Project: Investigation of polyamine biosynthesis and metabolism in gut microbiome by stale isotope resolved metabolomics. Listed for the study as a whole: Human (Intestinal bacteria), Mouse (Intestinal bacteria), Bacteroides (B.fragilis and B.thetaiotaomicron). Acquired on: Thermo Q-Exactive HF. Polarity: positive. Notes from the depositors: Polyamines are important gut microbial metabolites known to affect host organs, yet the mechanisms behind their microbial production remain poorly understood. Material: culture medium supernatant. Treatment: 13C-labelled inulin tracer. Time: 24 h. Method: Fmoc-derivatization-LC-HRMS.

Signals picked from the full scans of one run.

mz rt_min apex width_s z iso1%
104.050 18.27 5.4e6 53 1 8
107.049 18.54 1.2e7 11 - -
101.060 18.56 5.5e6 27 - -
99.081 18.80 6.6e6 9 1 7
99.081 18.84 6.6e6 3 - -
101.060 19.00 5.5e6 3 - -
107.049 19.11 1.2e7 27 - -
101.060 19.11 5.4e6 9 - -
99.081 19.15 6.8e6 21 - -
101.060 19.19 5.3e6 2 - -
107.049 19.24 1.2e7 3 - -
101.060 19.24 5.4e6 2 - -
107.049 19.39 1.3e7 31 - -
99.081 19.39 7.3e6 49 - -
101.060 19.39 5.9e6 15 - -
104.050 19.39 5.6e6 67 1 8
223.063 19.39 5.1e6 188 - -
297.082 19.39 4.1e6 180 - -
371.101 19.39 3.2e6 199 - -
101.060 19.53 5.6e6 12 - -
299.061 19.54 4.1e6 203 - -
101.060 19.76 5.4e6 4 - -
107.049 19.80 1.2e7 14 - -
101.060 19.84 5.4e6 7 - -
107.049 20.00 1.2e7 1 - -
223.063 20.34 5.0e6 4 - -
149.023 20.34 4.4e6 5 1 9
158.003 20.34 4.0e6 4 1 5
297.082 20.34 3.8e6 4 - -
158.961 20.34 3.8e6 3 1 3
128.951 20.34 3.7e6 4 1 2
130.159 20.35 2.2e7 4 1 0
158.961 20.41 3.7e6 3 1 3
130.159 20.45 6.0e6 4 1 9
223.063 20.45 4.5e6 3 - -
149.023 20.45 3.9e6 3 1 8
297.082 20.45 3.6e6 3 - -
128.951 20.45 3.5e6 3 1 2
104.050 20.46 6.2e6 3 1 6
99.081 20.46 5.3e6 2 1 7
101.060 20.46 5.1e6 2 - -
107.049 20.48 1.0e7 3 - -
158.961 20.48 3.8e6 3 1 3
158.003 20.48 3.2e6 3 1 5
107.049 20.55 8.7e6 3 - -
101.060 20.55 4.1e6 3 - -
104.050 20.56 6.2e6 6 - -
99.081 20.58 5.1e6 6 - -
101.060 20.67 4.7e6 7 - -
130.159 20.73 8.7e6 9 1 9
104.050 20.73 7.1e6 5 - -
99.081 20.73 5.9e6 6 1 7
158.003 20.73 5.1e6 9 1 4
223.063 20.73 4.9e6 7 - -
149.023 20.73 4.7e6 7 1 8
158.961 20.73 4.4e6 9 1 3
128.951 20.73 4.4e6 9 1 2
297.082 20.73 4.0e6 6 - -
107.049 21.32 3.5e6 1 - -
107.049 21.42 7.8e6 2 - -
101.060 21.42 4.4e6 1 - -
104.050 21.47 3.2e6 2 - -
99.081 21.50 4.0e6 3 - -
130.159 21.52 3.0e7 2 1 0
107.049 21.52 1.6e7 3 - -
104.050 21.52 9.4e6 8 - -
100.510 21.52 4.0e6 2 - -
99.081 21.57 8.1e6 5 - -
107.049 21.60 1.6e7 7 1 8
101.060 21.60 7.7e6 10 1 6
223.063 21.60 6.4e6 11 - -
128.951 21.60 5.6e6 13 1 2
297.082 21.60 5.3e6 10 - -
158.961 21.60 5.2e6 11 1 3
89.060 21.60 3.7e6 10 1 5
158.003 21.60 8.4e6 12 1 4
149.023 21.60 7.3e6 11 1 7
99.081 21.73 9.4e6 3 - -
107.049 21.76 2.0e7 3 - -
297.082 21.77 6.8e6 5 - -
299.061 21.77 5.5e6 2 - -
89.060 21.77 4.0e6 5 1 6
371.101 21.77 3.6e6 5 1 28
79.055 21.77 3.3e6 5 1 7
81.070 21.77 3.3e6 5 1 7
158.961 21.77 5.2e6 6 - -
91.039 21.77 3.2e6 6 - -
99.081 21.83 9.7e6 2 - -
107.049 21.83 1.8e7 3 - -
141.958 21.87 3.5e6 7 - -
107.049 21.87 1.9e7 2 - -
99.081 21.87 9.5e6 7 - -
101.060 21.87 8.9e6 4 - -
223.063 21.87 8.6e6 9 1 4
297.082 21.87 6.6e6 6 - -
81.070 21.87 3.4e6 8 - -
104.050 21.88 1.2e7 5 - -
299.061 21.88 6.0e6 2 - -
101.060 21.89 9.0e6 8 - -
158.003 21.90 6.5e6 7 - -
99.513 21.90 3.8e6 2 - -
81.070 22.00 3.4e6 6 - -
99.081 22.01 1.0e7 3 - -
223.063 22.01 9.5e6 13 1 3
297.082 22.01 7.3e6 5 - -
89.060 22.01 4.5e6 12 - -
135.117 22.01 3.9e6 14 - -
153.127 22.01 3.8e6 22 - -
371.101 22.01 3.7e6 22 - -
79.055 22.01 3.5e6 11 - -
91.039 22.01 3.3e6 3 - -
299.061 22.02 6.3e6 7 - -
99.081 22.04 9.2e6 1 - -
141.958 22.09 3.4e6 19 1 4
128.951 22.09 7.5e6 23 - -
101.060 22.10 9.1e6 2 - -
115.964 22.10 5.0e6 1 - -
81.070 22.10 3.6e6 7 - -
79.055 22.10 3.5e6 7 1 7
107.049 22.11 2.0e7 9 - -
104.050 22.11 1.3e7 9 1 8
149.023 22.11 1.0e7 13 - -
99.081 22.11 9.7e6 2 1 7
158.961 22.11 6.6e6 22 - -
91.039 22.11 3.2e6 8 - -
130.159 22.12 9.4e6 11 1 9
158.003 22.12 5.9e6 5 1 4
89.060 22.12 4.4e6 8 - -
99.081 22.13 9.3e6 2 - -
149.023 22.24 9.7e6 6 1 8
223.063 22.24 8.6e6 2 1 3
128.951 22.24 7.4e6 6 1 2
158.961 22.24 5.3e6 2 - -
158.003 22.24 4.7e6 2 - -
141.958 22.24 3.5e6 2 - -
135.117 22.24 3.5e6 6 1 10
153.127 22.24 3.5e6 3 1 11
81.070 22.24 3.4e6 2 - -
371.100 22.24 3.2e6 3 1 26
297.082 22.25 6.5e6 3 - -
299.061 22.25 5.6e6 2 - -
107.049 22.31 2.0e7 4 - -
104.050 22.31 1.2e7 5 - -
101.060 22.31 9.2e6 3 - -
223.063 22.31 8.8e6 3 - -
130.159 22.31 8.3e6 3 1 8
297.082 22.31 6.8e6 3 - -
